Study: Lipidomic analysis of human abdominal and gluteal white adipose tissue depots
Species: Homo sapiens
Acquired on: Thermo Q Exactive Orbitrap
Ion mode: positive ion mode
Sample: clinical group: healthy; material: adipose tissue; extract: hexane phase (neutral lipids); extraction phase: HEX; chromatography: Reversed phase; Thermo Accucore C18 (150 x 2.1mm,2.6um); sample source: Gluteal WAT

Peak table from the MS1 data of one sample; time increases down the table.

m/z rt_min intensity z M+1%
851.6543 17.97 9.6e5 1 55
908.7674 17.97 8.3e5 1 65
967.7000 17.97 6.3e5 1 70
972.7972 17.97 5.4e5 1 40
301.1418 17.97 2.9e5 - -
481.4263 17.97 2.7e5 - -
479.4107 17.97 2.2e5 - -
527.4359 17.97 2.0e5 - -
884.7342 18.02 1.4e6 1 59
776.7526 18.02 8.7e5 1 51
939.7419 18.02 6.5e5 1 61
747.5911 18.02 4.1e5 - -
965.7013 18.02 3.3e5 1 67
885.6953 18.02 3.2e5 - -
958.6762 18.02 3.0e5 - -
940.7976 18.02 2.7e5 - -
467.4111 18.02 2.2e5 - -
379.9172 18.02 2.2e5 - -
425.1357 18.02 1.9e5 - -
586.5426 18.02 1.8e5 - -
625.2373 18.02 1.8e5 - -
868.6713 18.06 6.4e5 - -
352.8982 18.06 3.5e5 - -
384.2081 18.06 1.9e5 - -
941.6894 18.10 8.5e5 1 75
877.6693 18.10 7.4e5 1 46
913.7269 18.10 7.2e5 1 67
950.7924 18.10 5.4e5 1 54
953.7462 18.10 3.9e5 - -
877.7213 18.10 3.7e5 - -
273.1679 18.10 3.6e5 - -
420.8861 18.10 3.5e5 - -
436.3435 18.10 2.6e5 - -
488.8737 18.10 2.5e5 - -
365.1061 18.10 2.4e5 - -
634.8776 18.10 2.4e5 - -
540.4484 18.10 2.3e5 - -
447.9053 18.10 2.2e5 - -
975.7422 18.10 2.2e5 - -
277.1288 18.10 2.1e5 - -
934.7868 18.10 1.9e5 - -
353.2691 18.10 1.8e5 - -
702.8653 18.10 1.7e5 - -
906.7571 18.15 1.4e6 - -
910.7504 18.15 1.4e6 1 47
902.7214 18.15 1.0e6 - -
859.7229 18.15 5.9e5 - -
403.2336 18.15 2.8e5 - -
451.2314 18.15 2.6e5 - -
597.4422 18.15 2.4e5 - -
271.2273 18.15 2.4e5 - -
802.7669 18.19 6.1e5 - -
875.7915 18.23 7.4e5 - -
887.7120 18.23 6.5e5 1 76
908.6536 18.28 6.6e5 - -
893.6722 18.28 5.6e5 - -
932.7736 18.28 4.8e5 - -
1070.3531 18.32 1.5e6 - -
938.7845 18.32 5.5e5 - -
496.4219 18.32 4.0e5 - -
584.4749 18.32 3.1e5 - -
852.7013 18.37 1.1e6 - -
775.6865 18.37 1.1e6 - -
900.8034 18.37 5.9e5 - -
570.4590 18.37 4.8e5 - -
867.6713 18.41 1.3e6 - -
802.7015 18.45 1.2e6 - -
819.8547 18.45 1.2e6 - -
844.8722 18.45 1.1e6 - -
801.6985 18.45 1.1e6 - -
849.7606 18.45 9.0e5 - -
577.5191 18.50 1.5e6 1 38
468.4139 18.59 9.7e5 - -
279.2321 18.59 6.3e5 - -
761.6038 18.59 6.1e5 - -
263.2374 18.59 4.7e5 - -
871.6458 18.63 9.4e5 - -
362.2262 18.63 4.4e5 - -
395.3644 18.67 8.9e5 - -
604.5815 18.67 8.7e5 - -
599.5035 18.72 1.3e6 1 28
313.2740 18.72 5.8e5 - -
551.5033 18.72 5.1e5 - -
827.7101 18.76 1.5e6 1 61
879.7442 18.76 1.4e6 - -
728.5162 18.76 5.1e5 - -
284.3317 18.76 3.4e5 - -
946.8406 18.80 8.3e5 1 68
368.4260 18.80 4.4e5 - -
354.2859 18.80 3.0e5 - -
291.2536 18.80 2.9e5 - -
759.6515 18.85 1.2e6 - -
951.7394 18.85 1.2e6 1 58
341.3057 18.85 3.8e5 - -
891.7862 18.89 6.8e5 - -
438.3802 18.89 6.8e5 - -
574.4911 18.89 5.5e5 - -
960.6855 18.89 5.5e5 - -
526.4332 18.89 4.2e5 - -
752.6734 18.93 1.3e6 1 41
304.3006 18.93 1.1e6 - -
597.4881 18.93 6.9e5 - -
790.6952 18.93 5.5e5 - -
942.8087 18.93 4.6e5 - -
468.3905 18.93 4.2e5 - -
540.4482 18.93 3.9e5 - -
261.2218 18.93 3.7e5 - -
646.3783 18.93 3.4e5 - -
873.6943 18.98 1.3e6 1 51
806.8037 18.98 1.3e6 - -
879.6752 18.98 9.1e5 - -
941.7055 18.98 7.8e5 - -
507.4423 18.98 5.9e5 - -
931.7009 18.98 4.9e5 - -
481.4256 18.98 3.2e5 - -
369.1257 18.98 2.8e5 - -
535.4733 19.02 1.3e6 - -
827.6595 19.02 1.2e6 1 58
801.6431 19.02 8.9e5 - -
1144.3637 19.02 7.7e5 - -
563.5053 19.02 6.4e5 - -
533.4582 19.02 4.4e5 - -
259.1542 19.02 3.9e5 - -
447.2796 19.02 3.4e5 - -
309.2275 19.02 2.9e5 - -
905.6955 19.06 8.4e5 - -
327.0084 19.06 4.6e5 - -
327.0788 19.06 4.4e5 - -
286.2379 19.06 3.4e5 - -
293.2113 19.06 3.0e5 - -
858.8422 19.11 9.1e5 1 64
880.6884 19.11 8.2e5 - -
561.4883 19.11 5.3e5 - -
851.7944 19.11 4.5e5 - -
424.3646 19.11 3.6e5 - -
314.2693 19.11 2.6e5 - -
509.4581 19.15 7.8e5 - -
313.1443 19.15 5.1e5 - -
680.4799 19.15 4.4e5 - -
913.8084 19.15 4.4e5 - -
383.2047 19.15 4.1e5 - -
430.9149 19.15 4.0e5 - -
418.2446 19.19 1.2e6 - -
452.3229 19.19 7.5e5 - -
996.7391 19.19 7.1e5 - -
799.6792 19.24 8.4e5 - -
267.1962 19.24 4.4e5 - -
343.2960 19.24 2.8e5 - -
544.4585 19.28 5.1e5 - -
974.8175 19.32 1.5e6 - -
902.8152 19.37 1.1e6 - -
803.7163 19.41 1.4e6 - -
496.4458 19.59 1.4e6 - -
815.6544 19.59 1.1e6 - -
601.4552 19.59 5.1e5 - -
684.4903 19.67 5.5e5 - -
871.9394 19.72 1.1e6 - -
551.5054 19.76 1.1e6 - -
488.3958 19.76 5.3e5 - -
974.8245 19.81 1.4e6 1 82
829.7299 19.94 7.3e5 - -
537.4894 19.98 9.0e5 - -
612.5576 19.98 7.1e5 - -
526.4325 19.98 5.8e5 - -
269.2117 19.98 5.3e5 - -
907.7029 20.02 1.3e6 - -
787.6798 20.02 1.2e6 1 68
589.5211 20.02 8.7e5 - -
959.7331 20.02 7.0e5 - -
640.4653 20.02 5.4e5 - -
312.3630 20.02 5.4e5 - -
972.7330 20.02 5.1e5 - -
362.2264 20.02 4.0e5 - -
561.4894 20.07 1.3e6 1 36
752.7162 20.07 9.8e5 1 63
295.2277 20.07 5.9e5 - -
602.5242 20.07 5.8e5 - -
464.3600 20.07 5.2e5 - -
861.8452 20.11 1.5e6 - -
778.7310 20.11 1.4e6 1 49
804.7444 20.11 1.3e6 - -
933.7157 20.11 1.3e6 1 64
509.4577 20.11 1.2e6 1 40
942.8143 20.11 1.0e6 - -
587.5060 20.11 7.1e5 - -
297.2434 20.11 5.2e5 - -
766.6953 20.11 5.0e5 - -
394.3540 20.11 4.6e5 - -
929.8283 20.11 4.6e5 - -
906.7966 20.15 9.9e5 - -
251.1859 20.15 9.8e5 - -
917.7571 20.15 8.5e5 - -
830.7596 20.15 7.0e5 - -
267.1962 20.15 5.6e5 - -
355.2855 20.15 5.0e5 - -
517.4308 20.15 4.8e5 - -
565.5676 20.15 3.7e5 - -
646.3827 20.15 3.1e5 - -
997.7445 20.20 1.2e6 - -
921.7174 20.20 5.3e5 - -
